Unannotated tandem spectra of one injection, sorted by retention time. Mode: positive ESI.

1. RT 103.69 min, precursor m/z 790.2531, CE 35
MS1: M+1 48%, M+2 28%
peak_mz = [281.1306, 355.1617, 370.9971, 371.9585, 429.1647, 445.1552, 502.9772, 504.0961, 591.4308, 773.5037]
ab = [999, 375, 743, 400, 343, 333, 608, 427, 456, 281]

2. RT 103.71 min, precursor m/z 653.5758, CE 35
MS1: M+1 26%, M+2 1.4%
peak_mz = [205.0300, 215.0418, 369.3913, 371.3939, 383.2626, 389.4796, 401.1762, 604.3340, 634.8898, 635.5627]
ab = [97, 189, 110, 176, 999, 120, 331, 95, 157, 477]

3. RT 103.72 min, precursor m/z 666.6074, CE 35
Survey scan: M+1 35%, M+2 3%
peak_mz = [315.1586, 537.6613, 576.3010, 595.8405, 607.1057, 613.0177, 625.5454, 631.5822, 648.9139, 649.6603]
ab = [206, 258, 357, 318, 530, 313, 205, 421, 820, 999]

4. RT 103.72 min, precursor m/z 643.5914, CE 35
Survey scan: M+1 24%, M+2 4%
peak_mz = [347.1851, 357.0533, 373.0989, 447.1124, 509.9649, 595.1739, 598.3459, 613.2712, 626.5174, 627.5187]
ab = [224, 342, 438, 286, 313, 872, 224, 552, 999, 542]

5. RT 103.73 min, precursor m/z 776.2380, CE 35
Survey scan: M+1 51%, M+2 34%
peak_mz = [281.1970, 355.0937, 371.1403, 430.1624, 503.2083, 504.0003, 731.3036, 741.6550, 758.4584, 759.3906]
ab = [729, 551, 999, 464, 612, 406, 498, 985, 738, 522]

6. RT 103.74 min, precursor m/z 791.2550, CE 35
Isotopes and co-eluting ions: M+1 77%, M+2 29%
peak_mz = [281.0541, 282.1572, 327.3867, 355.1682, 371.0705, 429.2371, 445.0952, 446.1280, 502.9696, 527.3587]
ab = [999, 278, 371, 479, 670, 290, 268, 291, 428, 357]

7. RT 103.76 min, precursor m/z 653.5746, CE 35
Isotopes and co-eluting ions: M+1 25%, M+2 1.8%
peak_mz = [200.9659, 215.0309, 219.0973, 233.0596, 355.2196, 383.3610, 389.4542, 401.1693, 604.4890, 635.2626]
ab = [166, 254, 159, 139, 240, 999, 213, 221, 139, 311]

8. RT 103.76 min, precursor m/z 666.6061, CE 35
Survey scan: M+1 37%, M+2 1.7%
peak_mz = [311.3549, 389.0244, 469.4947, 481.4943, 585.3298, 586.5342, 608.3161, 617.6995, 649.0057, 649.9750]
ab = [555, 249, 270, 223, 242, 232, 268, 444, 999, 605]

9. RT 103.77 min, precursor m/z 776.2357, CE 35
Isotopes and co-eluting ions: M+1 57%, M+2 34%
peak_mz = [281.2392, 429.1522, 503.0712, 551.6935, 591.4236, 735.2129, 740.5062, 758.4213, 759.0240, 759.6554]
ab = [557, 273, 512, 291, 767, 422, 492, 416, 999, 512]

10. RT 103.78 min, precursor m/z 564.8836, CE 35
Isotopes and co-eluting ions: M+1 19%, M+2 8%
peak_mz = [282.2777, 296.3096, 369.1273, 463.3904, 506.4748, 518.5403, 519.3603, 533.4135, 546.5894, 547.5535]
ab = [135, 173, 134, 219, 160, 135, 262, 383, 659, 999]

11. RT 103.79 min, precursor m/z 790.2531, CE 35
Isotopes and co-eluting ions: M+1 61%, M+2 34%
peak_mz = [267.0324, 281.0067, 301.1833, 327.2656, 354.9648, 371.1479, 503.1405, 527.4385, 591.3358, 773.4193]
ab = [394, 797, 262, 351, 320, 815, 457, 361, 999, 325]

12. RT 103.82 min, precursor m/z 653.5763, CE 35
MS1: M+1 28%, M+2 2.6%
peak_mz = [200.9547, 215.0356, 229.0578, 232.9005, 333.2726, 355.3660, 383.3391, 401.3027, 603.3834, 635.6859]
ab = [300, 262, 202, 195, 194, 345, 999, 318, 188, 829]

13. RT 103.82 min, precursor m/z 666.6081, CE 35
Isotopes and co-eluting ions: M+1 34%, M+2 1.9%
peak_mz = [337.2136, 389.1199, 438.4130, 571.5993, 604.4913, 610.8655, 621.7109, 627.7028, 649.0120, 649.7444]
ab = [373, 342, 178, 226, 258, 237, 289, 175, 890, 999]

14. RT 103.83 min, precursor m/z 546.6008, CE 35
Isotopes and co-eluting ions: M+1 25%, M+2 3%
peak_mz = [282.7595, 295.7186, 297.3528, 479.4617, 483.2624, 497.3689, 511.2978, 514.9178, 528.4631, 529.3907]
ab = [195, 380, 999, 157, 345, 252, 187, 440, 410, 726]

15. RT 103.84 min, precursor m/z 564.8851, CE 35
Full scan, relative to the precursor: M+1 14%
peak_mz = [194.2015, 327.3831, 497.2652, 505.2572, 509.6055, 515.1917, 518.3548, 533.4149, 546.4759, 547.3980]
ab = [117, 179, 179, 122, 148, 153, 312, 164, 999, 370]

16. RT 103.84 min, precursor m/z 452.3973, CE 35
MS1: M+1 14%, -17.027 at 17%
peak_mz = [239.1426, 365.4378, 393.3588, 396.0710, 407.2872, 417.0570, 420.3421, 421.2446, 424.1283, 435.4404]
ab = [637, 82, 62, 126, 101, 58, 43, 87, 173, 999]

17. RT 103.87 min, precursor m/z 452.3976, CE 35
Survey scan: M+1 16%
peak_mz = [145.0938, 210.0887, 220.9594, 239.1576, 375.2963, 390.7549, 407.3727, 421.1841, 434.4198, 435.1903]
ab = [51, 33, 58, 260, 73, 29, 70, 218, 85, 999]

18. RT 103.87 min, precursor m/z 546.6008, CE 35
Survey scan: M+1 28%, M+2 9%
peak_mz = [448.4984, 483.1818, 497.3314, 500.4396, 503.5303, 511.2755, 515.5373, 528.2812, 529.2073, 537.7455]
ab = [240, 255, 442, 289, 308, 400, 205, 999, 597, 451]

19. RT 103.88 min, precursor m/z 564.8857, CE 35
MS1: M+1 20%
peak_mz = [255.0071, 312.2819, 391.3554, 492.2163, 515.3792, 518.5811, 529.1487, 533.4216, 546.4865, 547.4564]
ab = [129, 181, 119, 100, 266, 106, 109, 238, 999, 302]

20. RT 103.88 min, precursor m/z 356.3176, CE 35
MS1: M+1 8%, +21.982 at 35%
peak_mz = [188.0837, 242.2960, 257.0330, 286.2784, 315.2120, 324.3550, 325.1131, 332.8556, 338.3069, 339.1910]
ab = [178, 163, 52, 126, 157, 52, 110, 224, 999, 228]

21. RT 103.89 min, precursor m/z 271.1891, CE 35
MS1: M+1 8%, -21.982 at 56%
peak_mz = [140.9040, 158.1971, 158.9102, 177.0807, 225.1954, 228.0044, 229.9412, 238.8074, 252.0963, 253.1312]
ab = [98, 999, 128, 106, 187, 98, 120, 659, 241, 592]

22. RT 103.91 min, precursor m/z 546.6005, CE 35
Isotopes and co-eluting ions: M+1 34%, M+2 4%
peak_mz = [297.3354, 441.2126, 479.2892, 483.4228, 501.4939, 502.7078, 505.4391, 511.2390, 528.4617, 529.4670]
ab = [999, 151, 189, 132, 165, 156, 246, 244, 754, 447]

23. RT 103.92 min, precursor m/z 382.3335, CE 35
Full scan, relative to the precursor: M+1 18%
peak_mz = [117.9910, 122.0029, 123.1670, 157.0551, 247.2847, 265.2631, 336.3234, 347.1155, 353.0422, 364.2790]
ab = [486, 27, 26, 28, 141, 272, 999, 60, 32, 433]

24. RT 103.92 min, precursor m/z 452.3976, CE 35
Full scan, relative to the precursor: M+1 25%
peak_mz = [225.2082, 239.1459, 285.1095, 390.4778, 407.7361, 410.3399, 417.2727, 421.4783, 434.3896, 435.1283]
ab = [136, 299, 74, 224, 77, 74, 102, 75, 727, 999]

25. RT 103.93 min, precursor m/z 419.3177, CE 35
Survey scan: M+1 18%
peak_mz = [149.0584, 242.1536, 269.2369, 277.1664, 293.0620, 345.1573, 360.2522, 378.2449, 401.2842, 402.7647]
ab = [348, 348, 516, 349, 383, 416, 311, 416, 999, 366]

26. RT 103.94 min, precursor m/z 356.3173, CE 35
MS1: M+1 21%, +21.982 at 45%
peak_mz = [177.1116, 256.0834, 267.0900, 268.1063, 299.3538, 307.2328, 311.3114, 315.0630, 328.4035, 338.4131]
ab = [55, 66, 62, 135, 52, 174, 169, 149, 128, 999]

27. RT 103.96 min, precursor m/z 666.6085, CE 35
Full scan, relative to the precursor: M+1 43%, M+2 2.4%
peak_mz = [321.3660, 376.6898, 394.3692, 423.4437, 523.0501, 592.6378, 599.7534, 609.7978, 617.4713, 648.1571]
ab = [136, 168, 167, 167, 152, 177, 255, 217, 507, 999]

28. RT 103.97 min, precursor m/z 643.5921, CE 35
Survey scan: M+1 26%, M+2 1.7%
peak_mz = [349.4170, 365.2878, 371.0206, 372.1411, 497.3062, 555.5035, 573.1185, 594.4870, 597.5904, 625.5720]
ab = [203, 240, 305, 766, 222, 240, 353, 333, 191, 999]

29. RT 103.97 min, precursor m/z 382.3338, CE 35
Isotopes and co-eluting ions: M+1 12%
peak_mz = [118.0140, 135.0409, 191.0101, 265.3061, 300.0636, 336.3508, 341.1246, 359.0268, 364.2023, 365.3910]
ab = [559, 22, 22, 109, 21, 999, 50, 39, 407, 183]

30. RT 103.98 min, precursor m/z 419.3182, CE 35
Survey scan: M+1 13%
peak_mz = [136.8884, 330.1890, 345.3782, 356.6690, 370.2191, 372.2246, 373.3693, 374.3511, 378.1389, 401.3578]
ab = [208, 192, 999, 291, 248, 206, 303, 428, 220, 938]

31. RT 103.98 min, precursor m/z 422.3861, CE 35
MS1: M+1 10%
peak_mz = [132.9507, 195.0930, 341.2019, 372.9033, 376.3130, 377.3864, 391.2126, 404.3148]
ab = [23, 999, 27, 35, 28, 59, 614, 65]

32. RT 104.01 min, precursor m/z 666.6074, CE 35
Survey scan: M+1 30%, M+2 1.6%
peak_mz = [467.9774, 567.6144, 582.5883, 603.6802, 617.4684, 621.2665, 647.0027, 648.0397, 648.8868, 650.4127]
ab = [280, 203, 203, 562, 960, 548, 180, 999, 716, 190]

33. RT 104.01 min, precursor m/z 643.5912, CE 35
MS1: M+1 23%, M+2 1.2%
peak_mz = [223.0063, 224.1499, 313.2964, 330.8958, 353.4022, 371.9058, 387.4415, 535.6516, 541.4527, 625.5717]
ab = [485, 286, 304, 305, 271, 726, 408, 400, 320, 999]

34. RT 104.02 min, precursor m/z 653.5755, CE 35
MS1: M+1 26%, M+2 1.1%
peak_mz = [201.1069, 313.2445, 355.4037, 371.3071, 383.2808, 389.6714, 401.4078, 587.0964, 591.3331, 636.7151]
ab = [277, 151, 282, 210, 999, 359, 256, 140, 168, 371]

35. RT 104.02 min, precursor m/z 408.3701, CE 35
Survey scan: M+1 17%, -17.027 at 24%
peak_mz = [248.2296, 263.1080, 330.3763, 332.8131, 348.2790, 350.3050, 373.2716, 377.2907, 390.3031, 391.0771]
ab = [92, 126, 82, 92, 87, 115, 184, 541, 892, 999]

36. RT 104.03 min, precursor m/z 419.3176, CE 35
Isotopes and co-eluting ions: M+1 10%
peak_mz = [148.8741, 245.0559, 273.8752, 285.2147, 293.2054, 330.9152, 375.2448, 383.3481, 398.7276, 401.4276]
ab = [451, 238, 268, 194, 586, 240, 359, 410, 211, 999]

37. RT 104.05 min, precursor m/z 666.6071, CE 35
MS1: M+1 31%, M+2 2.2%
peak_mz = [410.7232, 555.3469, 603.6808, 605.9671, 606.7029, 617.5320, 631.3996, 647.9630, 648.9037, 649.7226]
ab = [200, 189, 377, 164, 232, 242, 251, 999, 717, 173]

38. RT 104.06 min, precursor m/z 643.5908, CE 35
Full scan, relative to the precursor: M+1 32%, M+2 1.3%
peak_mz = [453.7740, 494.3603, 520.1508, 521.2719, 569.3185, 576.3032, 585.3433, 594.5322, 625.5328, 626.8351]
ab = [390, 483, 548, 760, 592, 389, 437, 616, 999, 390]

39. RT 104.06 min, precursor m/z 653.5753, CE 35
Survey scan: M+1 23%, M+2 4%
peak_mz = [201.0058, 369.2729, 371.3964, 383.3266, 384.3610, 401.2081, 604.5131, 605.3652, 608.6194, 618.4503]
ab = [370, 150, 178, 999, 457, 205, 133, 188, 164, 162]

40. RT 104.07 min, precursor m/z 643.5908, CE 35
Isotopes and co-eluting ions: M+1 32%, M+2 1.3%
peak_mz = [409.1042, 447.0662, 459.4901, 531.4581, 563.2485, 577.3696, 609.1426, 613.2786, 626.6437, 627.5231]
ab = [187, 181, 408, 235, 274, 404, 284, 174, 999, 526]

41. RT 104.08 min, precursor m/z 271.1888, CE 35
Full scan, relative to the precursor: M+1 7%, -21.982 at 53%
peak_mz = [202.9980, 228.0295, 229.1942, 230.0891, 238.7351, 253.2028, 254.0289, 262.3076]
ab = [360, 125, 167, 103, 830, 999, 280, 178]

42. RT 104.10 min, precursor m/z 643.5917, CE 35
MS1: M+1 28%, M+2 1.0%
peak_mz = [255.0994, 407.4322, 447.1157, 453.3530, 481.4150, 545.4921, 595.1315, 599.3243, 626.5261, 627.4276]
ab = [246, 253, 318, 346, 389, 314, 612, 254, 407, 999]

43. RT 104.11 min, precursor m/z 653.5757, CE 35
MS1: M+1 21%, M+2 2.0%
peak_mz = [201.1202, 214.9426, 341.3571, 373.0782, 383.4426, 384.3792, 389.1385, 401.4133, 623.4193, 637.4297]
ab = [197, 200, 140, 161, 999, 314, 213, 409, 171, 186]

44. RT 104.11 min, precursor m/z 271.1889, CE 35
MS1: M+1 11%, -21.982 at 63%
peak_mz = [133.9877, 157.0999, 226.9753, 229.9382, 230.8996, 235.0850, 238.9334, 253.2966, 254.0747, 269.1618]
ab = [207, 256, 145, 194, 120, 289, 665, 999, 227, 170]

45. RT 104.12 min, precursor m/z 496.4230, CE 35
peak_mz = [238.9886, 283.2159, 440.2467, 444.8203, 447.4842, 451.3550, 454.9092, 460.2965, 465.4120, 479.3069]
ab = [48, 999, 46, 63, 155, 103, 89, 43, 598, 855]

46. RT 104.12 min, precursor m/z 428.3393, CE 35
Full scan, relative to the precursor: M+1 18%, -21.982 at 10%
peak_mz = [160.0805, 174.8617, 256.2044, 326.3876, 354.2810, 379.1568, 382.4503, 397.1803, 410.3682, 411.2094]
ab = [118, 134, 117, 150, 159, 288, 125, 208, 999, 234]

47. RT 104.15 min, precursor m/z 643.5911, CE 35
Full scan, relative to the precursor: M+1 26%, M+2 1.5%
peak_mz = [336.3958, 351.3053, 366.1448, 378.9117, 393.3314, 541.3511, 577.3407, 595.3845, 626.4889, 627.2444]
ab = [261, 214, 181, 205, 239, 202, 209, 728, 604, 999]

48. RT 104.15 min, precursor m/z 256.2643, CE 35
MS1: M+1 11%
peak_mz = [87.9728, 99.9392, 102.0526, 116.0643, 130.0343, 144.1812, 158.0882, 172.1641, 186.1839, 200.1934]
ab = [999, 133, 941, 454, 178, 127, 203, 207, 177, 166]

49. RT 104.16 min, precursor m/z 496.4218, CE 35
peak_mz = [165.1711, 183.0567, 283.1913, 298.8472, 300.3534, 382.7682, 433.2920, 451.5211, 465.3441, 479.0614]
ab = [44, 64, 882, 39, 39, 74, 50, 105, 479, 999]

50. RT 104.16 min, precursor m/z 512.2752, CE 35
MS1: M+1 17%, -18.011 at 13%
peak_mz = [284.3220, 294.2944, 399.3299, 455.1240, 463.4012, 466.4759, 480.2908, 493.2197, 494.3624, 495.2260]
ab = [484, 308, 258, 345, 258, 999, 341, 722, 973, 908]

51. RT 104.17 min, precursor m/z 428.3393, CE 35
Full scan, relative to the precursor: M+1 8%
peak_mz = [342.9269, 343.6969, 379.4007, 382.2603, 383.2535, 387.1690, 392.3802, 397.3327, 410.2729, 411.2707]
ab = [191, 190, 390, 341, 252, 280, 269, 264, 999, 592]

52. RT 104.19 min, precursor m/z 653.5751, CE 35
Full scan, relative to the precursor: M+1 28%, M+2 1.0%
peak_mz = [190.9894, 201.0712, 219.0454, 313.2606, 355.3746, 382.7690, 383.4152, 401.3230, 421.3230, 635.4351]
ab = [107, 356, 195, 130, 188, 145, 999, 305, 144, 287]

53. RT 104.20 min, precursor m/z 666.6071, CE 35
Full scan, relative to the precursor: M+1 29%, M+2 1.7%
peak_mz = [235.0925, 437.2473, 505.6967, 603.5413, 604.3795, 607.7304, 618.5229, 623.5917, 635.5287, 649.6511]
ab = [169, 170, 260, 190, 220, 161, 705, 159, 192, 999]

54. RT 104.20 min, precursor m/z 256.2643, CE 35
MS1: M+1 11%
peak_mz = [87.9514, 101.9886, 115.9905, 130.0429, 144.1140, 158.1525, 172.2227, 186.1676, 200.2077, 214.2708]
ab = [912, 999, 509, 240, 148, 150, 155, 174, 123, 115]

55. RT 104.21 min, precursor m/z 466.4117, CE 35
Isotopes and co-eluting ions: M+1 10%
peak_mz = [151.1625, 177.1660, 214.1965, 227.1113, 239.1629, 357.2557, 417.1991, 421.5056, 435.0486, 448.2633]
ab = [42, 40, 40, 64, 999, 32, 53, 165, 470, 179]

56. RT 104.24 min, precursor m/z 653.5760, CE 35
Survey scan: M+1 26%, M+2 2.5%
peak_mz = [201.1386, 215.1930, 327.3452, 383.3875, 389.3820, 401.4284, 603.4562, 604.4492, 617.3555, 635.5662]
ab = [485, 303, 258, 999, 300, 434, 271, 299, 270, 390]

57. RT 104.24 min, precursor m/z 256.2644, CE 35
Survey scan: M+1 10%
peak_mz = [87.9598, 99.8817, 102.0191, 115.9784, 130.0897, 144.0795, 158.1366, 172.0636, 186.1682, 200.2184]
ab = [999, 91, 942, 370, 257, 115, 154, 199, 201, 148]

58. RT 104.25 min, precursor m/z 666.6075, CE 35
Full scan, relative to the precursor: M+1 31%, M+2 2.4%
peak_mz = [401.0122, 510.1100, 532.7742, 540.3623, 558.0274, 596.1269, 600.8511, 608.5607, 636.3235, 649.6393]
ab = [381, 311, 287, 215, 248, 262, 399, 275, 218, 999]

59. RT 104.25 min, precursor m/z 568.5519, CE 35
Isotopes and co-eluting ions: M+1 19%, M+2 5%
peak_mz = [330.4040, 519.1947, 537.1912, 550.6852, 551.7499]
ab = [119, 40, 24, 999, 101]

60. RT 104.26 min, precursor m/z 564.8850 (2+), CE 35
peak_mz = [253.3789, 270.8678, 477.4659, 501.0717, 518.5442, 519.3851, 528.3444, 529.3729, 546.4301, 547.3868]
ab = [150, 176, 199, 191, 149, 169, 189, 235, 360, 999]

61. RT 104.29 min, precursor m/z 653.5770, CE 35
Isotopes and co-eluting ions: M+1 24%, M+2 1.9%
peak_mz = [201.2004, 313.2578, 351.0328, 355.1875, 371.3467, 383.3863, 389.4673, 401.0668, 604.5713, 635.5632]
ab = [179, 175, 148, 216, 165, 999, 522, 405, 210, 509]

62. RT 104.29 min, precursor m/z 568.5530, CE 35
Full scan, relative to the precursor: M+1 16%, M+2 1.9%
peak_mz = [314.3847, 519.1881, 550.6741, 551.6918, 552.6976]
ab = [24, 39, 999, 135, 21]

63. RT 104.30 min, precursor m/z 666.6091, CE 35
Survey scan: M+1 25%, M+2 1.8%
peak_mz = [389.4459, 449.0991, 465.4892, 604.3134, 618.6659, 635.6541, 646.3616, 648.6870, 649.6872, 651.3926]
ab = [144, 186, 129, 198, 151, 214, 131, 240, 999, 158]

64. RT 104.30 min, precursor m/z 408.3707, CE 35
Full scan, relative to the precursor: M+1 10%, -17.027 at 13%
peak_mz = [122.9422, 178.2074, 195.0600, 373.3308, 377.2217, 378.2929, 380.3132, 390.3426, 391.1432, 398.9852]
ab = [73, 61, 92, 65, 331, 62, 121, 999, 978, 62]

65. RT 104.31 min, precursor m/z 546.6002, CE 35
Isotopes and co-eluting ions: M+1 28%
peak_mz = [294.3036, 459.4167, 483.3868, 489.7357, 503.2292, 505.0269, 510.8775, 515.4102, 528.4424, 529.2033]
ab = [319, 72, 83, 84, 74, 80, 128, 999, 328, 81]

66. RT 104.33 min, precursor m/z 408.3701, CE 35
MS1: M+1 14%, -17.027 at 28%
peak_mz = [195.1409, 263.2278, 358.3671, 361.4003, 362.1749, 377.2729, 379.2690, 381.4218, 390.3969, 391.2103]
ab = [76, 48, 43, 68, 41, 61, 55, 41, 460, 999]

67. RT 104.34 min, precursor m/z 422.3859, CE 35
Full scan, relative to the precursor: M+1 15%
peak_mz = [133.0967, 195.1389, 366.4382, 381.3476, 391.2084, 404.3849, 405.3760]
ab = [24, 999, 33, 32, 990, 98, 53]

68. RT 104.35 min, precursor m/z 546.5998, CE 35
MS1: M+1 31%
peak_mz = [293.1939, 294.3328, 343.1542, 486.9698, 487.6591, 490.5242, 510.2067, 515.3927, 528.7213, 529.4786]
ab = [141, 380, 108, 137, 222, 96, 208, 999, 181, 398]

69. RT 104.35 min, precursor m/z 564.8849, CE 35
peak_mz = [309.2664, 504.4037, 505.3289, 515.3446, 519.3261, 521.4730, 529.5308, 546.2341, 547.2256, 555.2544]
ab = [330, 188, 201, 309, 648, 242, 189, 362, 999, 228]

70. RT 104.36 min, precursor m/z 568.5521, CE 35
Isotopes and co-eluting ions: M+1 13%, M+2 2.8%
peak_mz = [295.3118, 314.3540, 330.3965, 331.3987, 537.4217, 550.6515, 551.6856, 552.5558]
ab = [27, 27, 82, 28, 22, 999, 503, 52]

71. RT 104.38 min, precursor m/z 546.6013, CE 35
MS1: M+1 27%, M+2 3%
peak_mz = [294.2432, 296.3494, 329.2972, 419.3663, 431.3184, 437.0709, 497.1332, 505.1852, 515.4479, 528.2924]
ab = [66, 999, 27, 31, 30, 31, 34, 50, 138, 168]

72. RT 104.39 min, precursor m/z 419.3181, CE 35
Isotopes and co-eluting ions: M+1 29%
peak_mz = [148.8535, 255.0643, 274.6997, 355.3579, 363.1468, 378.1441, 383.3915, 391.3243, 401.2707, 402.3127]
ab = [356, 197, 778, 158, 274, 182, 152, 336, 999, 322]

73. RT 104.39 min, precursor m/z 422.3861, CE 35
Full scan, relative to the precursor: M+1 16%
peak_mz = [195.1241, 292.2300, 376.7134, 381.2607, 391.2281, 404.3051]
ab = [999, 21, 35, 21, 786, 139]

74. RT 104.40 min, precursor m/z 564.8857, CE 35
peak_mz = [451.6705, 476.2899, 477.3528, 501.4359, 515.2073, 518.4800, 519.6205, 533.4903, 546.7986, 547.5399]
ab = [184, 150, 180, 169, 218, 320, 232, 429, 999, 831]

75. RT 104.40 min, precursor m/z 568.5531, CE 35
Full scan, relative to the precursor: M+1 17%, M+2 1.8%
peak_mz = [313.3724, 315.2813, 519.6641, 550.6776, 551.6420, 552.5819]
ab = [20, 20, 22, 999, 544, 59]

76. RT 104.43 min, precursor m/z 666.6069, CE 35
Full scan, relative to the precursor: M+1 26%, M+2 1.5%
peak_mz = [281.2873, 445.1270, 592.7488, 599.7100, 606.5728, 617.4252, 625.2780, 630.4926, 635.4664, 648.7210]
ab = [299, 501, 347, 388, 314, 966, 369, 288, 458, 999]

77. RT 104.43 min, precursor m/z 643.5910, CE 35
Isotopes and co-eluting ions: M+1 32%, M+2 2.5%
peak_mz = [273.8590, 295.9780, 336.3429, 429.1467, 569.4661, 593.7952, 615.4164, 620.1307, 625.5600, 626.7393]
ab = [440, 291, 537, 373, 415, 373, 339, 270, 999, 381]

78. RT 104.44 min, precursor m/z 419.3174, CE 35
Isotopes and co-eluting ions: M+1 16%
peak_mz = [149.0188, 196.9631, 232.9747, 268.2912, 274.8801, 293.0600, 345.1555, 361.4148, 387.2227, 401.3725]
ab = [526, 339, 492, 334, 871, 999, 321, 307, 562, 984]

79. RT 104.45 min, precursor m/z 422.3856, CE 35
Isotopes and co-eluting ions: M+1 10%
peak_mz = [123.0126, 136.9840, 195.0708, 357.6925, 377.3886, 391.1577, 404.7227, 405.7425]
ab = [20, 29, 999, 23, 39, 974, 112, 31]

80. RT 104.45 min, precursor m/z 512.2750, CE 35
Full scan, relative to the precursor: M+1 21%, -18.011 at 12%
peak_mz = [327.4000, 379.1016, 408.3948, 410.2623, 421.3442, 466.4661, 467.2832, 480.3057, 481.6595, 494.2100]
ab = [696, 248, 233, 203, 203, 999, 261, 437, 262, 376]

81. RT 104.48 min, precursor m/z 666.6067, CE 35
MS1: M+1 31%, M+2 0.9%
peak_mz = [309.3596, 429.2508, 581.7726, 599.4355, 617.4210, 621.9828, 635.1196, 648.6245, 649.2745, 650.0487]
ab = [376, 155, 150, 136, 480, 133, 360, 999, 562, 349]

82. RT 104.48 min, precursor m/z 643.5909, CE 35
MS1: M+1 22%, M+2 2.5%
peak_mz = [207.0188, 226.1669, 391.3649, 471.7038, 576.5026, 593.8708, 594.8467, 614.9547, 625.4874, 626.4821]
ab = [338, 284, 515, 584, 675, 658, 440, 563, 946, 999]

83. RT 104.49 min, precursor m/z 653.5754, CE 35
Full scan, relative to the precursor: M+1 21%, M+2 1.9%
peak_mz = [215.1199, 369.2131, 383.3353, 389.4805, 401.1368, 402.1483, 605.2801, 623.4477, 636.4576, 637.4418]
ab = [322, 239, 999, 405, 180, 200, 306, 317, 234, 258]

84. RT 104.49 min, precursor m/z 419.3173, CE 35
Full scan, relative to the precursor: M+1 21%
peak_mz = [149.1125, 167.9223, 223.1546, 251.1468, 255.0880, 271.1819, 293.0979, 345.1601, 401.2417, 410.9866]
ab = [346, 120, 148, 158, 139, 129, 485, 186, 999, 120]

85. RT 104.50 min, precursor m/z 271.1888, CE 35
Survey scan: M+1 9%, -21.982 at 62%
peak_mz = [215.1426, 226.0032, 229.0480, 238.7610, 242.9838, 253.0762, 254.0210, 262.0767]
ab = [317, 98, 236, 119, 149, 999, 240, 300]

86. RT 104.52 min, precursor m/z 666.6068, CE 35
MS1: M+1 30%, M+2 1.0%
peak_mz = [336.3608, 344.0191, 505.6524, 585.6308, 599.6437, 617.5344, 621.4024, 635.6238, 648.1832, 648.8913]
ab = [152, 101, 107, 162, 115, 539, 158, 188, 149, 999]

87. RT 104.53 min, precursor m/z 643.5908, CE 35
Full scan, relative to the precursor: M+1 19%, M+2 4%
peak_mz = [293.0876, 372.0515, 456.3145, 507.4077, 529.2105, 584.8246, 602.7145, 620.8218, 625.9094, 626.8812]
ab = [208, 295, 217, 284, 184, 259, 228, 218, 999, 577]

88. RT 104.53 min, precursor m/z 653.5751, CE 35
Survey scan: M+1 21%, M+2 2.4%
peak_mz = [215.1814, 333.3300, 373.1794, 383.4402, 389.3546, 401.3470, 587.2653, 605.6093, 636.5479, 637.4651]
ab = [223, 139, 160, 999, 145, 360, 186, 160, 368, 136]

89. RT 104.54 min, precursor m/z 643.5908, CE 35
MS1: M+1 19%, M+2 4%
peak_mz = [357.2632, 360.0059, 509.5717, 531.2285, 541.2221, 577.4909, 595.3069, 609.2119, 626.5135, 627.5969]
ab = [207, 207, 207, 291, 571, 390, 303, 230, 690, 999]

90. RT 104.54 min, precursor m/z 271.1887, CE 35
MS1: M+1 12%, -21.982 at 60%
peak_mz = [102.0774, 211.1062, 214.9994, 227.2290, 230.0881, 238.7352, 246.8203, 250.1338, 253.1678, 253.8470]
ab = [175, 205, 190, 189, 329, 939, 396, 319, 999, 288]

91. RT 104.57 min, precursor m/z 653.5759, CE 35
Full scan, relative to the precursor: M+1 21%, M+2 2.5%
peak_mz = [351.1531, 355.2800, 383.3277, 384.4328, 389.3882, 399.7115, 401.3129, 402.3206, 605.4125, 637.3820]
ab = [248, 307, 999, 536, 299, 230, 349, 329, 372, 217]

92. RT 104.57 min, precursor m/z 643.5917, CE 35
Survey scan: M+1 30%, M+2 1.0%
peak_mz = [273.3162, 336.3588, 459.2657, 494.5263, 538.1382, 595.2126, 600.5135, 612.6828, 625.7192, 626.5598]
ab = [315, 398, 361, 343, 331, 708, 318, 329, 819, 999]

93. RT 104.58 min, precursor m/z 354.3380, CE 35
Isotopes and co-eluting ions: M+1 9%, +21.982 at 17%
peak_mz = [183.1370, 197.2180, 241.2668, 253.2437, 301.2669, 313.2960, 319.3863, 331.1121, 336.3442, 337.2800]
ab = [33, 39, 34, 33, 100, 275, 514, 106, 312, 999]

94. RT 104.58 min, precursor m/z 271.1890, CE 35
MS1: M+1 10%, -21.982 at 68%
peak_mz = [94.9986, 112.9702, 141.0903, 165.0322, 197.2235, 226.8853, 229.8996, 240.0909, 253.2302, 254.8936]
ab = [259, 152, 141, 152, 152, 116, 352, 141, 999, 128]

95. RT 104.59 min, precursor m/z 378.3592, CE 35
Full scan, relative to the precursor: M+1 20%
peak_mz = [123.1235, 151.0577, 264.2073, 271.1900, 304.0750, 329.1456, 337.3097, 347.0206, 360.3784, 361.2777]
ab = [22, 999, 22, 22, 20, 45, 113, 409, 95, 32]

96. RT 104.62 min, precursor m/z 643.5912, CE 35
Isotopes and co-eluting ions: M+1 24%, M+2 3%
peak_mz = [275.7161, 296.9307, 336.3837, 421.2721, 549.2987, 584.7532, 595.8394, 609.3939, 626.6904, 627.5351]
ab = [171, 180, 200, 120, 126, 127, 173, 359, 999, 476]

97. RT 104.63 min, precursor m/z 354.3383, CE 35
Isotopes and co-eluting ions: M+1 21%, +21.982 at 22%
peak_mz = [125.0125, 138.9136, 207.1794, 221.1838, 239.2523, 313.1178, 326.3781, 330.9854, 336.3723, 337.3274]
ab = [55, 32, 43, 34, 34, 145, 39, 115, 329, 999]

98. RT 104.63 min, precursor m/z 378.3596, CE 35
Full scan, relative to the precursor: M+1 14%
peak_mz = [122.9987, 132.9392, 151.0153, 164.8349, 170.8629, 319.2097, 332.3063, 337.2391, 347.0648, 361.3621]
ab = [90, 61, 921, 47, 41, 75, 969, 72, 999, 125]

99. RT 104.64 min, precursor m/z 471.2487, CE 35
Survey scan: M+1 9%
peak_mz = [176.8801, 217.9074, 381.0678, 383.4494, 411.3637, 415.2290, 430.1092, 438.9093, 447.8644, 453.4171]
ab = [331, 311, 174, 140, 116, 78, 999, 84, 110, 151]

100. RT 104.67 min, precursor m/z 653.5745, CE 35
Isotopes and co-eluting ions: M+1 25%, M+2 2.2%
peak_mz = [200.9543, 319.2454, 369.3916, 383.4346, 389.3054, 401.4928, 406.4352, 604.0346, 621.3992, 635.6837]
ab = [166, 124, 117, 999, 386, 309, 117, 141, 254, 298]

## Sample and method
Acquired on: LTQ-FT (Thermo Fisher Scientific)
This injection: a blank or control run
Data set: LC-MS analysis of parsley
Accession: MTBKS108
